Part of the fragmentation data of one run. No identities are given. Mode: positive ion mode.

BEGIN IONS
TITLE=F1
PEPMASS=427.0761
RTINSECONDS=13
279.039 100
261.030 47
219.017 21
189.007 20
237.030 15
170.996 15
158.998 13
201.008 10
177.011 9
213.007 9
185.012 7
203.023 7
231.019 7
297.048 7
281.043 7
140.985 6
195.022 6
244.077 5
365.101 4
END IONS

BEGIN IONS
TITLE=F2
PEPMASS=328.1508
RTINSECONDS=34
184.073 100
104.108 22
196.084 21
264.123 20
244.097 18
125.001 18
145.087 16
86.099 16
292.118 13
132.082 13
120.081 13
246.115 8
185.074 8
202.087 7
198.088 6
310.132 6
161.068 5
END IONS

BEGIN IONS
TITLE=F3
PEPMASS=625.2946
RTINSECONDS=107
622.029 100
623.031 25
540.006 14
558.017 5
477.990 5
475.993 3
393.970 3
END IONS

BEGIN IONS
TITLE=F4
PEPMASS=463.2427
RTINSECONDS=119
136.077 100
129.104 23
239.151 18
240.135 17
137.080 14
318.000 14
299.140 12
292.130 11
215.139 9
299.985 9
146.094 8
256.051 7
91.055 7
84.044 7
343.236 7
220.031 6
257.124 6
367.205 6
119.051 5
238.041 5
368.204 5
147.040 4
END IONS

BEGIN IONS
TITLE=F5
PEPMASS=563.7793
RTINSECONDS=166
244.129 100
147.078 28
245.132 17
377.224 12
504.243 11
407.229 11
227.103 9
261.123 8
181.098 7
130.050 6
378.222 6
280.168 6
207.113 5
145.048 5
233.134 5
443.229 5
153.103 5
255.136 4
349.223 4
263.137 4
538.251 4
559.328 4
END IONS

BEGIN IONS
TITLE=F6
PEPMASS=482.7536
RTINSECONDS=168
244.129 100
147.077 44
377.218 15
130.051 14
280.166 14
181.098 13
245.132 13
70.067 12
227.104 11
237.123 11
136.076 11
425.244 10
246.134 10
153.101 9
233.128 8
443.241 8
207.116 7
290.149 7
255.133 7
378.222 7
326.173 7
308.160 6
END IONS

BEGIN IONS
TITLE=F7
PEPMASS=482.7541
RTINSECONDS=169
244.130 100
147.077 50
227.102 22
130.051 20
280.166 18
181.098 16
245.132 15
136.076 14
377.218 13
233.128 13
70.067 12
308.162 11
153.105 9
84.083 9
425.234 9
237.125 8
407.232 8
326.170 8
209.130 7
255.132 7
179.121 7
246.134 6
END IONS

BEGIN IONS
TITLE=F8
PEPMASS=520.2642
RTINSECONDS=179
136.075 100
250.119 53
215.139 40
129.104 28
239.151 28
240.134 24
233.094 22
146.061 22
292.130 19
181.097 15
137.079 13
343.233 12
337.119 10
191.083 9
420.190 8
239.113 8
205.097 7
257.124 7
276.096 7
216.145 7
240.099 7
251.122 6
END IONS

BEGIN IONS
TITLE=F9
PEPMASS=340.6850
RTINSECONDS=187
120.082 100
129.104 50
121.084 13
226.119 13
209.095 9
84.083 9
103.056 9
115.054 5
244.130 4
110.071 4
139.085 4
157.062 3
101.107 3
END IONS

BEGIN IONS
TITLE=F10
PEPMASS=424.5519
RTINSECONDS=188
129.104 100
120.082 73
150.079 51
110.072 38
226.118 30
285.125 30
217.134 26
84.083 24
84.047 23
198.093 23
245.130 22
228.101 22
264.123 22
355.702 21
86.098 19
339.203 19
315.137 15
321.168 14
106.051 14
246.116 14
209.090 13
167.083 12
END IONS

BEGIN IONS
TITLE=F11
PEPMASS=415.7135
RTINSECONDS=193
272.136 100
315.177 60
403.176 59
375.180 43
255.113 22
201.088 22
200.104 14
183.150 13
404.177 13
227.114 11
316.177 10
200.151 8
84.047 8
273.137 8
213.088 7
376.186 7
101.073 7
202.094 7
386.151 7
377.184 7
228.114 7
129.103 7
END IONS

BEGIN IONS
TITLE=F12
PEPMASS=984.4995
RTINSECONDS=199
984.498 100
838.433 21
524.271 16
839.434 13
411.185 12
739.359 10
437.240 7
820.410 7
157.098 7
821.430 6
638.319 5
639.316 5
324.154 5
461.235 5
329.182 4
409.245 4
898.469 4
800.421 4
897.462 4
967.486 4
185.095 3
721.359 3
END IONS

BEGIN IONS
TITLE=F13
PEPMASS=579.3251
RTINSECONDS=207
244.130 100
147.077 27
245.133 13
227.102 9
130.051 6
551.284 4
521.270 4
169.134 3
END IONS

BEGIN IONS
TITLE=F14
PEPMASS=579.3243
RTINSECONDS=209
244.129 100
147.077 31
245.131 11
227.104 9
130.051 6
70.068 5
169.135 4
551.283 4
133.062 4
129.103 4
END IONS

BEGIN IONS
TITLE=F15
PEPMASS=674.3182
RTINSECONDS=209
428.252 100
183.150 76
218.114 73
339.203 58
200.103 51
201.087 46
344.129 44
211.144 38
136.077 31
219.080 31
247.075 30
235.108 27
207.113 25
429.255 23
120.083 18
242.150 14
171.078 13
283.144 12
340.208 11
382.179 11
457.211 11
411.223 11
END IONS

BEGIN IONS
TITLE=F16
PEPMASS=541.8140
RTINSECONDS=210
244.130 100
147.077 44
245.132 16
216.098 16
130.050 15
129.104 14
216.131 13
530.293 13
227.105 12
512.282 8
303.131 8
105.067 8
531.293 7
181.059 6
198.123 5
70.069 5
169.133 4
540.290 4
148.079 4
431.222 4
181.137 4
313.187 4
END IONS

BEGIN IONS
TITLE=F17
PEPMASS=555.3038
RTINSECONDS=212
136.077 100
129.103 27
299.139 21
239.151 15
169.135 13
240.134 11
181.098 10
292.129 9
300.144 8
197.128 8
244.129 7
137.079 7
91.056 6
350.182 6
351.164 5
515.334 5
257.159 5
86.098 5
240.104 5
399.256 5
132.102 5
239.114 4
END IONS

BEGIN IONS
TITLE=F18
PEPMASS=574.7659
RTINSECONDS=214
244.130 100
147.078 35
226.119 17
181.134 15
209.129 13
227.104 13
130.051 13
245.134 13
129.103 13
419.267 11
354.215 10
84.082 10
197.130 8
233.128 8
322.212 7
169.135 7
425.256 7
449.275 7
255.134 7
524.317 6
70.068 6
337.189 6
END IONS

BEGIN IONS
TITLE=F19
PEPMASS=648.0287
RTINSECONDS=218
244.129 100
147.077 27
245.134 15
226.120 14
227.104 10
354.214 9
129.103 8
524.317 8
425.252 8
504.245 7
169.133 6
514.283 6
621.371 5
70.067 5
130.051 5
233.128 5
551.282 5
634.360 4
198.126 4
525.325 4
407.193 3
534.259 3
END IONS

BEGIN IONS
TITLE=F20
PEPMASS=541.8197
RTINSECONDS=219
147.077 100
130.051 69
260.161 38
86.098 32
327.214 27
355.701 26
242.156 24
414.246 20
101.073 18
300.186 16
84.046 15
143.120 13
386.251 12
256.153 11
356.202 11
297.159 10
148.080 10
412.239 9
341.702 8
397.219 8
243.135 7
278.176 7
END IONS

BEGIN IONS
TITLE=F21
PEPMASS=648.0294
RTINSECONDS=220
244.130 100
147.078 29
216.097 17
226.122 15
285.120 15
245.128 14
354.213 14
524.315 13
169.132 10
303.128 10
425.251 10
129.103 9
504.268 8
233.128 8
505.253 7
366.208 7
533.266 6
183.148 6
115.088 6
398.195 6
227.100 6
261.128 6
END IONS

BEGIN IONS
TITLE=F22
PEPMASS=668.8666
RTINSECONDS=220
136.077 100
244.128 50
299.140 43
187.108 40
129.103 36
133.061 36
230.141 31
86.098 31
622.026 24
233.128 18
292.127 18
268.169 18
424.185 16
455.189 16
240.135 15
381.249 14
327.135 14
246.144 14
261.127 14
147.075 12
524.317 12
630.811 11
END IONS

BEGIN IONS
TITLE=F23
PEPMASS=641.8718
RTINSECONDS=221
244.129 100
147.077 20
173.129 15
245.132 12
227.104 8
201.124 7
70.067 4
129.101 4
216.099 4
440.253 4
216.135 4
303.131 3
416.213 3
130.049 3
398.204 3
394.708 3
END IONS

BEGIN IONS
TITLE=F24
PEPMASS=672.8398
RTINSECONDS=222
187.108 100
230.140 55
129.103 51
261.124 42
233.130 23
309.187 22
424.182 22
630.815 19
244.127 19
136.077 19
200.141 18
188.110 16
655.330 16
261.161 15
654.834 15
631.317 13
291.173 12
212.125 11
482.236 10
645.822 10
211.147 10
623.317 10
END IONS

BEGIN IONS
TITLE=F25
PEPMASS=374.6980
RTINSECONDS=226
136.076 100
181.096 29
292.130 13
137.081 12
275.106 8
72.082 8
240.096 7
84.046 7
86.098 7
119.052 6
227.103 6
129.067 5
81.072 5
230.116 5
132.101 5
195.079 5
END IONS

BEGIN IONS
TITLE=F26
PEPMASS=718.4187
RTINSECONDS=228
244.129 100
169.134 37
524.319 19
197.129 19
185.165 18
425.251 18
354.214 17
147.077 17
514.282 16
245.134 15
213.160 14
504.246 14
226.119 14
612.342 11
514.783 11
612.844 10
310.210 9
621.374 9
70.067 7
525.321 6
505.250 6
227.103 5
END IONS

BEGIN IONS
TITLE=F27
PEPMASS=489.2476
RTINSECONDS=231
403.176 100
272.136 82
120.081 69
166.086 47
375.182 46
315.179 45
404.180 24
227.113 19
183.149 18
188.093 18
255.108 17
386.147 16
101.072 16
273.139 15
70.067 14
84.046 13
183.126 12
155.081 11
316.185 11
112.087 11
213.087 11
376.180 11
END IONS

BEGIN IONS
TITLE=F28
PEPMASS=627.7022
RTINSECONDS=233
129.104 100
405.729 76
230.142 68
261.123 52
233.130 51
320.160 49
226.155 44
350.170 43
406.230 42
212.128 42
209.129 37
292.167 37
554.371 34
239.143 34
86.098 32
609.356 32
550.335 30
508.811 29
609.690 28
452.270 28
455.302 27
368.181 26
END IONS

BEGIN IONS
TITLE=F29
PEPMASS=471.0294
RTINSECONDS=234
136.076 100
129.104 73
239.146 60
212.131 43
230.145 40
209.130 39
233.129 38
437.256 36
86.098 36
292.168 35
451.265 35
226.155 31
434.236 31
84.082 31
164.107 31
321.156 28
235.146 27
257.151 26
452.269 26
322.175 23
295.167 20
320.166 20
END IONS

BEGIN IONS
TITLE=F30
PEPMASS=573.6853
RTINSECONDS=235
129.104 100
233.129 46
136.076 36
86.099 35
261.124 35
226.157 34
230.150 31
405.730 27
131.118 25
84.082 23
406.228 21
554.366 21
242.148 20
550.335 18
455.294 17
516.293 17
183.149 16
434.247 16
341.254 15
208.100 15
499.274 14
451.265 14
END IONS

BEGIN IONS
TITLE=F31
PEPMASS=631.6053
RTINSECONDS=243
166.087 100
129.103 82
120.082 81
341.255 54
183.149 47
237.122 41
226.121 40
524.318 31
354.214 31
197.163 29
101.073 29
531.348 27
211.146 26
313.261 25
530.844 24
537.378 23
169.134 23
233.129 23
84.083 22
425.256 22
481.317 21
197.129 20
END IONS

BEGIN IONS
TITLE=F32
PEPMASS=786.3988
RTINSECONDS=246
243.110 100
390.178 68
261.125 38
233.130 33
424.187 26
132.077 24
226.083 24
187.108 19
640.364 17
391.181 17
129.103 16
495.223 16
503.262 15
623.317 14
244.117 14
217.134 14
245.129 14
120.082 12
373.152 11
136.076 10
315.202 8
215.115 8
END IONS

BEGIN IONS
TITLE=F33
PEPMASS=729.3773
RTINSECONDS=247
248.140 100
261.124 70
276.134 66
233.129 65
187.109 57
231.113 44
389.219 43
424.187 42
129.103 39
495.225 28
258.124 23
623.320 23
136.077 17
371.208 15
315.204 14
230.130 14
249.143 14
277.138 14
720.872 13
372.195 13
425.192 13
262.126 12
END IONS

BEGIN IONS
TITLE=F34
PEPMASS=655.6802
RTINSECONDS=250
227.103 100
217.133 97
216.124 72
120.082 61
269.150 56
245.130 55
221.129 54
199.108 52
628.001 48
326.173 47
297.144 47
249.125 43
129.104 40
627.668 38
170.081 33
471.223 31
628.339 31
279.134 31
240.136 24
186.124 24
493.247 23
644.008 23
END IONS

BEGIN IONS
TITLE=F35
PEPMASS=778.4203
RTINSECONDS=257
292.131 100
136.077 93
181.100 64
421.176 51
169.136 31
197.129 30
568.336 29
778.414 28
293.134 21
275.104 20
137.080 17
422.179 16
264.134 16
769.437 15
258.109 14
568.836 13
258.078 12
310.216 12
617.300 11
367.232 10
276.102 10
730.378 10
END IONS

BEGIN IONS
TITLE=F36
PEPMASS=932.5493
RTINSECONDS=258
932.549 100
714.419 37
339.204 34
452.289 31
615.350 27
502.270 24
601.335 15
183.149 14
211.145 13
827.505 13
616.356 12
715.417 12
453.292 12
587.365 12
324.228 9
686.426 9
828.498 8
219.136 8
819.464 7
405.215 7
503.274 7
242.148 6
END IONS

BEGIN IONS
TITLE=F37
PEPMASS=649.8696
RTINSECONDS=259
136.077 100
339.205 40
235.144 34
231.172 22
263.140 22
483.266 18
101.072 17
531.284 16
211.146 14
567.307 12
86.098 11
502.271 11
183.150 11
273.125 11
84.046 10
513.273 10
411.235 10
426.238 9
323.677 9
137.079 9
292.130 9
340.206 9
END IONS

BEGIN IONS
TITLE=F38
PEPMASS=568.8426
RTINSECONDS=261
136.077 100
339.204 56
405.252 51
183.150 28
211.146 24
502.300 22
129.104 19
502.277 18
101.073 18
387.242 16
197.167 14
406.255 13
235.145 13
264.136 12
181.136 11
231.170 11
340.208 11
86.099 11
292.167 11
84.082 10
132.104 10
377.258 10
END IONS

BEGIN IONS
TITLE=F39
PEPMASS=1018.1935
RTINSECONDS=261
187.109 100
261.125 78
233.129 73
623.324 63
424.188 58
129.104 52
809.421 50
495.230 46
315.204 39
357.154 39
535.274 39
417.148 38
883.435 37
624.326 29
600.309 29
834.927 29
1000.518 28
835.431 27
755.342 27
810.428 27
600.806 27
200.142 26
END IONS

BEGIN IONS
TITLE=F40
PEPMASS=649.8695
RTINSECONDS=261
211.146 100
183.151 94
415.237 73
205.100 46
318.183 42
136.076 34
416.246 33
157.096 24
233.097 21
339.204 20
86.098 17
188.071 16
184.154 13
212.147 13
70.066 10
235.147 9
319.187 8
84.046 7
567.313 7
206.101 7
231.174 6
595.806 6
END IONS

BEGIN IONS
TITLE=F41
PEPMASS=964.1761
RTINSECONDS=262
187.110 100
261.125 84
233.130 81
136.077 80
424.189 70
299.141 67
623.324 67
129.104 60
780.917 59
809.422 53
495.225 52
781.415 51
315.205 48
883.441 46
535.273 46
854.952 42
455.195 39
910.990 38
854.447 34
327.138 34
357.153 34
755.345 30
END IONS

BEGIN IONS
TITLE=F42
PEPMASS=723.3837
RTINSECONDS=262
136.077 100
129.104 43
233.129 43
261.126 42
133.063 41
405.251 36
120.083 33
299.140 33
424.191 30
183.150 21
187.109 21
495.227 18
623.323 18
339.205 17
405.219 16
357.154 16
70.068 15
86.098 15
101.072 14
234.132 12
200.140 11
425.188 11
END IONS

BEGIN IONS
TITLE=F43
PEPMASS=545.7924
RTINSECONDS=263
120.082 100
403.179 73
272.136 29
279.173 17
404.182 16
293.165 16
121.086 13
255.109 13
375.183 13
191.120 12
188.097 11
371.194 11
183.152 10
101.073 10
315.180 10
386.152 8
130.051 7
147.079 7
202.096 7
219.114 7
103.057 7
500.229 6
END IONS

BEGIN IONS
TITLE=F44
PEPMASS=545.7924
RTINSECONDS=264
120.082 100
403.179 54
272.134 30
101.072 21
147.078 19
375.186 18
404.181 16
130.052 16
293.167 15
183.151 14
315.180 13
121.086 13
279.173 13
254.115 12
255.112 12
84.047 11
191.119 11
211.144 10
236.107 10
371.191 9
227.116 8
132.103 8
END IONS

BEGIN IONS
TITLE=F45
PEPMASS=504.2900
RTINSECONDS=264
136.077 100
230.139 52
309.184 42
212.131 29
248.150 24
450.262 20
183.151 20
261.162 19
132.105 19
291.176 18
467.288 18
339.203 15
164.110 14
211.147 12
289.158 12
119.050 11
86.100 11
422.266 11
402.240 11
231.143 10
468.282 9
187.107 8
END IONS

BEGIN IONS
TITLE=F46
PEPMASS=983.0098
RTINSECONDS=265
233.129 100
261.124 97
187.110 96
424.189 80
495.228 80
136.077 78
623.319 72
129.103 67
535.272 58
809.422 55
883.442 51
120.082 45
405.216 44
381.250 41
916.473 40
866.777 38
268.166 38
357.154 38
315.204 37
810.430 36
535.776 36
755.346 33
END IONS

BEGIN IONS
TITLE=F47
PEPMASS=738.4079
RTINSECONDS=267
231.172 100
500.278 74
615.360 74
263.141 72
515.284 62
615.859 61
630.865 56
458.740 56
395.210 56
630.363 55
410.215 53
86.098 47
500.776 44
443.734 41
395.709 40
444.238 33
515.785 33
396.215 29
441.309 29
459.241 29
211.147 28
501.280 28
END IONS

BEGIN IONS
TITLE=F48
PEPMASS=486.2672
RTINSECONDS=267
120.083 100
253.168 63
469.259 51
166.087 38
452.232 33
313.154 28
470.263 27
435.275 26
144.064 24
270.196 22
96.046 22
86.099 19
463.268 19
326.172 18
314.677 17
112.088 17
279.169 16
444.248 15
165.067 15
121.084 15
280.176 14
366.250 14
END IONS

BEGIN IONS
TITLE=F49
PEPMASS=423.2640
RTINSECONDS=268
183.151 100
211.146 85
136.077 78
339.206 61
86.098 31
184.154 20
306.221 16
132.105 15
324.233 14
101.073 13
70.068 12
228.174 12
341.256 11
340.210 11
247.111 11
212.151 11
72.083 9
137.081 9
242.152 8
264.136 8
119.049 6
204.140 6
END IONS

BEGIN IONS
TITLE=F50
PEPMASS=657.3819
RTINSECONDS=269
231.173 100
419.221 81
395.209 77
500.278 58
443.735 53
458.739 51
515.284 48
395.711 45
467.746 45
524.290 43
211.147 42
183.151 42
410.215 41
515.785 39
86.099 38
500.780 36
419.721 35
615.359 32
441.309 32
405.225 31
444.239 31
459.242 31
END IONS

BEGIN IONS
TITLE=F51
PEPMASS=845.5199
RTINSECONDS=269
845.520 100
339.205 52
452.292 35
211.146 29
502.270 28
615.355 26
714.423 21
183.151 19
601.339 16
715.428 16
292.132 15
453.293 12
616.360 12
587.359 11
391.202 10
340.207 9
732.432 8
503.276 7
324.229 7
504.290 7
264.140 6
341.259 6
END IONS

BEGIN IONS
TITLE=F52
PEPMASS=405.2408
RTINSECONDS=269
120.082 100
253.168 36
141.103 34
217.135 25
166.089 24
86.098 20
200.139 19
155.122 17
259.158 15
169.099 13
183.115 12
227.106 11
298.157 11
313.158 10
115.088 10
112.089 9
305.166 8
183.139 8
288.203 8
322.189 8
121.087 8
270.192 7
END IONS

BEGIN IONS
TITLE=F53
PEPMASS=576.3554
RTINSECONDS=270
404.731 100
405.232 51
390.733 50
231.173 34
342.206 32
183.151 28
447.275 23
391.235 23
86.099 22
155.083 22
410.255 20
461.273 18
356.204 17
211.146 16
342.708 14
447.777 14
331.196 13
467.276 13
70.068 11
405.733 11
127.088 11
461.774 10
END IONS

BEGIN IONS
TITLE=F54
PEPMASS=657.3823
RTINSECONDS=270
231.173 100
419.220 77
395.211 76
183.151 62
458.742 56
467.747 52
419.724 48
410.216 47
500.277 45
86.099 44
211.147 42
443.736 40
524.288 39
405.226 38
410.717 36
404.731 35
515.282 34
395.712 33
500.779 33
524.793 30
396.216 29
381.213 27
END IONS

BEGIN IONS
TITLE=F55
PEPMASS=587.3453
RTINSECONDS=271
587.346 100
537.812 27
538.314 20
155.084 9
481.271 7
127.087 6
538.813 6
458.264 5
481.774 4
515.311 4
70.068 4
458.768 3
344.686 3
472.229 3
514.810 3
410.254 3
386.196 2
472.265 2
86.099 2
183.151 2
515.816 2
407.206 2
END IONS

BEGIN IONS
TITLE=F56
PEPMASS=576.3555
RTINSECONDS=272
404.731 100
390.734 60
405.232 55
342.206 43
183.151 39
231.173 38
391.235 30
155.083 29
86.099 28
410.255 27
447.276 22
342.708 21
211.146 20
356.205 20
467.276 17
461.273 16
70.068 16
313.695 14
127.088 14
331.196 14
447.778 13
405.733 13
END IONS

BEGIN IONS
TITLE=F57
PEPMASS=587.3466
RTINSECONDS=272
587.346 100
537.811 30
538.310 14
155.081 10
481.268 8
127.089 7
481.770 7
538.818 7
514.810 6
458.262 5
70.068 5
211.146 5
344.686 4
86.100 4
231.174 4
410.257 4
515.314 4
183.150 4
407.218 4
386.202 4
345.185 4
458.764 3
END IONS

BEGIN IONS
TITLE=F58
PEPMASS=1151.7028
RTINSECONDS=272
1151.700 100
244.133 7
682.397 6
607.807 5
1095.583 5
END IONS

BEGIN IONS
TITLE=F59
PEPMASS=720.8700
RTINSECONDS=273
233.131 100
261.126 58
187.110 44
424.191 37
129.104 29
495.228 23
136.078 19
623.325 19
234.133 15
315.205 14
405.217 14
535.275 12
200.142 11
624.328 10
262.130 9
86.099 9
469.250 9
535.780 8
425.196 8
231.114 8
405.718 8
70.068 7
END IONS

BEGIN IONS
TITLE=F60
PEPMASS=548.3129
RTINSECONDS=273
136.077 100
339.206 94
249.161 42
183.151 41
502.269 31
211.146 26
340.209 21
86.098 18
292.132 17
264.137 14
503.276 14
219.137 12
101.072 12
277.158 11
137.081 11
235.148 10
474.275 10
247.112 8
391.202 8
228.172 8
405.213 8
263.139 7
END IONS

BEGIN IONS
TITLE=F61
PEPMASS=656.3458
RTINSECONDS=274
426.181 100
298.122 60
270.127 32
297.124 29
427.186 27
130.068 24
315.147 21
101.073 19
132.102 14
299.125 13
120.079 13
183.111 11
231.170 9
314.175 9
395.191 8
309.117 8
84.046 7
187.089 7
280.110 7
182.130 7
525.250 6
498.259 6
END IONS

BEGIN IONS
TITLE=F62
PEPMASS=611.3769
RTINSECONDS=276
391.224 100
439.753 62
377.229 56
391.727 55
231.172 46
377.731 41
183.151 36
537.319 35
269.164 34
440.254 33
86.099 32
496.296 32
70.069 27
317.691 25
496.797 23
197.129 21
225.125 21
430.744 21
480.297 20
211.145 20
392.229 19
313.697 17
END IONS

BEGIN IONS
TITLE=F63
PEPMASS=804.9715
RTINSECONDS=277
159.094 100
315.149 81
412.247 57
710.405 48
739.923 46
689.888 46
739.423 44
690.390 43
355.704 42
298.122 33
532.818 31
625.859 31
626.364 31
130.067 30
242.152 29
204.116 28
533.319 26
443.208 25
468.789 24
711.399 23
412.749 23
545.314 23
END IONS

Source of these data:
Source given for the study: food metagenome
Acquired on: maXis
Run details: method: C18 reversed-phase UHPLC, maXis Impact, positive mode; extract: ethanol; material: yogurt
Project: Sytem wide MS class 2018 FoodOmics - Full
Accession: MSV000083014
